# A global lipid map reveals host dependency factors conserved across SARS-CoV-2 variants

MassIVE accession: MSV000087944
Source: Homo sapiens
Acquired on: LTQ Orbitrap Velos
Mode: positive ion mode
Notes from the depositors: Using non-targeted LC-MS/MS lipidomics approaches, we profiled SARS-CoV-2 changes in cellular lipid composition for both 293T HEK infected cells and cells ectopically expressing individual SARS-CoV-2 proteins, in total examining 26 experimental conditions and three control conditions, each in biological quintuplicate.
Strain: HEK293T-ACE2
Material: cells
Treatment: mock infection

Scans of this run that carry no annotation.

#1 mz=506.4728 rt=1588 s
505.4607 ... 20; 506.3645 ... 1; 506.3803 ... 2; 506.4728 ... 100; 506.5424 ... 1; 506.5667 ... 2

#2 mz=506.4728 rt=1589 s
250.2893 ... 35; 396.7536 ... 32; 447.3689 ... 44; 464.4296 ... 38; 488.7488 ... 100; 489.5278 ... 46

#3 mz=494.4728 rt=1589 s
439.2066 ... 1; 494.4728 ... 100

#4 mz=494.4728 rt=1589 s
439.3018 ... 100; 476.3236 ... 11; 477.3185 ... 20

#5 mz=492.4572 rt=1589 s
491.4457 ... 23; 492.3685 ... 3; 492.4572 ... 100; 492.5062 ... 1; 492.5610 ... 1; 492.5918 ... 1

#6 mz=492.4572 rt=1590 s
254.1953 ... 12; 335.3850 ... 38; 392.6960 ... 14; 431.4415 ... 13; 436.4341 ... 18; 458.5520 ... 18; 464.5007 ... 14; 474.5341 ... 100; 475.5431 ... 13; 483.7399 ... 31

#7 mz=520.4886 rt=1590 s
264.2701 ... 1; 502.4976 ... 1; 520.4890 ... 100

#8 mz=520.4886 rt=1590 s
264.2859 ... 14; 280.2454 ... 7; 400.2989 ... 3; 490.4783 ... 4; 502.4819 ... 100; 503.3164 ... 19

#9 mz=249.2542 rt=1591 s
118.1229 ... 40; 132.1387 ... 100

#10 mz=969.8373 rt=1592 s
214.1044 ... 4; 287.3263 ... 4; 461.3621 ... 3; 467.3857 ... 5; 595.5093 ... 5; 596.6664 ... 6; 621.5922 ... 4; 622.5450 ... 6; 623.6121 ... 12; 624.5394 ... 12; 648.3068 ... 7; 665.4557 ... 4; 685.5330 ... 100; 698.6865 ... 4; 713.6553 ... 6; 896.9616 ... 3; 952.1318 ... 5; 952.8651 ... 14

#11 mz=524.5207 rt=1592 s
523.4230 ... 1; 523.5076 ... 44; 524.4292 ... 10; 524.5195 ... 100

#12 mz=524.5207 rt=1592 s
506.5655 ... 67; 507.4256 ... 100

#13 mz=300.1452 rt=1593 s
95.1264 ... 5; 135.0837 ... 6; 186.1038 ... 5; 198.1967 ... 6; 200.2010 ... 4; 239.9423 ... 6; 243.2260 ... 4; 247.0193 ... 4; 253.1419 ... 4; 254.1846 ... 11; 265.2448 ... 3; 266.3094 ... 3; 271.0136 ... 5; 281.3302 ... 9; 282.2957 ... 40; 283.2472 ... 100; 294.0422 ... 4

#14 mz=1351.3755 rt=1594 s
280.9803 ... 33; 282.0606 ... 8; 283.0398 ... 6; 294.9471 ... 5; 324.9900 ... 17; 325.9326 ... 4; 326.9137 ... 10; 327.9831 ... 6; 341.0045 ... 41; 342.0922 ... 17; 343.0631 ... 11; 354.9622 ... 100; 355.9616 ... 43; 357.0512 ... 28; 415.0294 ... 3; 415.9721 ... 5; 416.9812 ... 4; 428.0156 ... 3; 428.9843 ... 97; 430.0263 ... 55; 431.0837 ... 39; 502.9592 ... 40; 504.0434 ... 14; 505.1156 ... 22; 576.9138 ... 3; 579.0320 ... 4; 652.0344 ... 3; 1096.1462 ... 5; 1317.3853 ... 5; 1318.5715 ... 8

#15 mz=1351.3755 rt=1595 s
281.0631 ... 18; 282.0296 ... 11; 295.0952 ... 4; 325.0562 ... 16; 326.6970 ... 6; 327.7086 ... 11; 340.9958 ... 32; 342.0009 ... 16; 354.3126 ... 5; 355.0479 ... 75; 356.1121 ... 45; 415.0328 ... 9; 416.0598 ... 6; 427.9312 ... 7; 429.0364 ... 100; 430.1324 ... 50; 503.1163 ... 34; 504.1328 ... 24; 651.3646 ... 4; 1318.0227 ... 5

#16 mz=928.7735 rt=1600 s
199.2285 ... 8; 261.1799 ... 11; 276.2084 ... 11; 303.2097 ... 16; 341.1808 ... 11; 342.1479 ... 16; 369.6900 ... 20; 377.3864 ... 14; 450.3626 ... 17; 502.3393 ... 10; 521.5278 ... 16; 522.3936 ... 44; 523.5247 ... 10; 524.1700 ... 8; 558.2333 ... 18; 565.4387 ... 11; 590.4492 ... 7; 607.6245 ... 10; 635.7489 ... 11; 644.6575 ... 14; 645.5345 ... 10; 646.5272 ... 100; 664.5814 ... 33; 719.7872 ... 8; 769.4634 ... 9; 775.6785 ... 9; 779.3412 ... 8; 799.4305 ... 11; 808.0007 ... 18; 868.6279 ... 43; 869.5742 ... 9; 878.9816 ... 14; 881.7631 ... 10; 909.7568 ... 34; 910.9589 ... 35; 911.6588 ... 74

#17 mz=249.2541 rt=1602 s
118.1229 ... 35; 132.1386 ... 100

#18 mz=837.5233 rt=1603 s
333.2335 ... 3; 335.3895 ... 3; 340.0308 ... 18; 357.0134 ... 4; 358.0028 ... 5; 361.3125 ... 3; 445.4529 ... 77; 461.9037 ... 6; 463.4634 ... 100; 480.4511 ... 3; 778.5045 ... 3; 820.2647 ... 29

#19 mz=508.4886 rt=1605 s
507.4763 ... 28; 508.3988 ... 5; 508.4882 ... 100; 508.5447 ... 1; 508.5937 ... 1

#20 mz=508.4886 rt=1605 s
490.4689 ... 67; 491.3683 ... 100

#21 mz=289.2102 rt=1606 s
121.0960 ... 26; 131.1646 ... 4; 137.1542 ... 12; 145.1529 ... 8; 157.1210 ... 22; 159.0010 ... 15; 170.9368 ... 6; 175.0509 ... 20; 188.0587 ... 14; 191.2367 ... 16; 197.1989 ... 4; 207.2513 ... 26; 219.1255 ... 14; 224.9904 ... 18; 229.1632 ... 83; 233.2689 ... 45; 242.2191 ... 4; 243.0674 ... 40; 244.2798 ... 6; 247.1526 ... 61; 253.2456 ... 12; 257.0128 ... 9; 261.1649 ... 13; 271.2509 ... 100; 282.9924 ... 8; 284.1272 ... 5

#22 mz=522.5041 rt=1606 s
521.4038 ... 1; 521.4917 ... 31; 522.4139 ... 4; 522.5037 ... 100; 522.5786 ... 2; 522.6002 ... 2; 522.6511 ... 1

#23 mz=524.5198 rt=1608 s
523.4229 ... 1; 523.5081 ... 42; 524.4294 ... 9; 524.5198 ... 100

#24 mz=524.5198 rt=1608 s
507.1610 ... 100

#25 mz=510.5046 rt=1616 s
393.9896 ... 1; 510.5039 ... 100

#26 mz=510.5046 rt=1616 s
493.3395 ... 100

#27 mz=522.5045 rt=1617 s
521.3994 ... 1; 521.4920 ... 30; 521.5493 ... 1; 522.4139 ... 4; 522.5040 ... 100; 522.6158 ... 1

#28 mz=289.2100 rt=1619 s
95.0864 ... 4; 97.0600 ... 6; 107.0315 ... 22; 132.9205 ... 15; 139.0643 ... 8; 145.1655 ... 9; 154.9742 ... 5; 157.1376 ... 10; 165.8885 ... 8; 172.8966 ... 4; 175.1922 ... 5; 181.1762 ... 12; 183.1274 ... 4; 195.1619 ... 15; 205.1497 ... 11; 211.2525 ... 15; 219.2514 ... 19; 228.1494 ... 4; 229.0800 ... 19; 233.0995 ... 17; 244.9155 ... 7; 252.2857 ... 12; 253.2398 ... 5; 254.2958 ... 13; 260.1744 ... 18; 271.2582 ... 100; 272.2508 ... 16

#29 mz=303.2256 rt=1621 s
89.0938 ... 5; 102.0239 ... 19; 104.8681 ... 3; 109.0312 ... 8; 111.1227 ... 11; 117.1596 ... 5; 131.1205 ... 11; 144.9964 ... 16; 146.8964 ... 7; 149.0906 ... 4; 157.1120 ... 11; 159.1493 ... 25; 161.1597 ... 5; 171.2090 ... 9; 174.0195 ... 6; 175.9655 ... 6; 177.2104 ... 4; 179.1368 ... 14; 182.1674 ... 9; 183.1664 ... 3; 185.1892 ... 17; 199.1377 ... 15; 221.1158 ... 13; 225.2028 ... 18; 233.2398 ... 11; 241.2394 ... 6; 243.2150 ... 11; 246.2770 ... 5; 261.1626 ... 10; 265.3269 ... 10; 271.2220 ... 11; 285.2471 ... 100; 286.1196 ... 30; 295.1826 ... 15; 298.2293 ... 12

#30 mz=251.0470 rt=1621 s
119.1553 ... 21; 123.1609 ... 19; 126.9318 ... 12; 131.1730 ... 5; 133.1791 ... 81; 135.0790 ... 16; 147.0444 ... 28; 149.9320 ... 6; 153.0429 ... 11; 157.0771 ... 5; 169.1006 ... 6; 175.1265 ... 11; 176.9278 ... 3; 177.9720 ... 7; 182.0685 ... 5; 191.0552 ... 7; 205.1084 ... 8; 209.0634 ... 22; 215.2576 ... 28; 223.1873 ... 9; 233.2301 ... 100; 234.1746 ... 20

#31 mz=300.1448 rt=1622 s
93.0943 ... 3; 111.0107 ... 6; 119.0738 ... 4; 149.0518 ... 5; 160.1413 ... 7; 165.1829 ... 7; 170.1149 ... 3; 170.9755 ... 5; 203.2367 ... 5; 226.1433 ... 17; 239.2666 ... 4; 242.0111 ... 4; 243.2264 ... 17; 246.3090 ... 4; 254.2202 ... 33; 258.0821 ... 10; 264.2004 ... 16; 268.0589 ... 3; 280.2877 ... 5; 282.3354 ... 68; 283.1657 ... 100; 291.0965 ... 7

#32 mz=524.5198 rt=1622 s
523.4180 ... 1; 523.5076 ... 37; 523.5779 ... 1; 524.4247 ... 8; 524.5195 ... 100; 524.5944 ... 1; 524.6674 ... 1

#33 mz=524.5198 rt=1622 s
506.4652 ... 41; 507.4899 ... 100

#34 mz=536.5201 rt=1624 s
299.0620 ... 1; 536.5198 ... 100

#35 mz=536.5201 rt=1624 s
280.9987 ... 30; 503.0420 ... 31; 518.0988 ... 14; 519.1295 ... 100; 527.5170 ... 20

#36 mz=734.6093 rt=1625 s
173.1485 ... 8; 184.0725 ... 9; 233.0777 ... 8; 247.1999 ... 10; 256.0363 ... 8; 261.0340 ... 8; 275.0800 ... 8; 277.1375 ... 11; 295.3303 ... 7; 317.3694 ... 9; 319.3913 ... 7; 327.3777 ... 10; 331.6622 ... 8; 335.1552 ... 6; 342.0222 ... 7; 356.3681 ... 11; 377.3482 ... 6; 382.7258 ... 9; 385.4091 ... 9; 387.3071 ... 9; 396.4579 ... 8; 398.4601 ... 9; 425.4116 ... 6; 480.5667 ... 7; 515.4489 ... 6; 517.4307 ... 12; 521.5643 ... 6; 527.4984 ... 6; 567.6931 ... 20; 583.3689 ... 7; 591.5127 ... 6; 595.4559 ... 8; 599.7571 ... 6; 601.4276 ... 6; 717.4786 ... 100; 718.3207 ... 8

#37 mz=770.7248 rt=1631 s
497.4022 ... 100; 551.4295 ... 22; 753.4131 ... 30

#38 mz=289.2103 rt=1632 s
59.0845 ... 4; 72.9875 ... 4; 117.9572 ... 3; 127.0863 ... 6; 131.0569 ... 10; 141.0645 ... 15; 145.1277 ... 17; 153.1804 ... 5; 157.1411 ... 11; 163.1719 ... 19; 169.0974 ... 4; 172.1314 ... 5; 175.0934 ... 10; 191.0832 ... 19; 212.1331 ... 21; 214.0436 ... 5; 216.0635 ... 10; 219.1341 ... 38; 220.0810 ... 6; 225.1852 ... 15; 227.2015 ... 17; 229.2243 ... 34; 234.8250 ... 6; 241.1225 ... 6; 247.2075 ... 13; 269.1314 ... 4; 271.2616 ... 100

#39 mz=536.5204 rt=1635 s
290.7607 ... 1; 299.0620 ... 1; 536.5193 ... 100

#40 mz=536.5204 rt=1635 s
281.0846 ... 51; 297.3397 ... 10; 503.1154 ... 43; 518.5278 ... 36; 519.2761 ... 100; 520.1601 ... 12
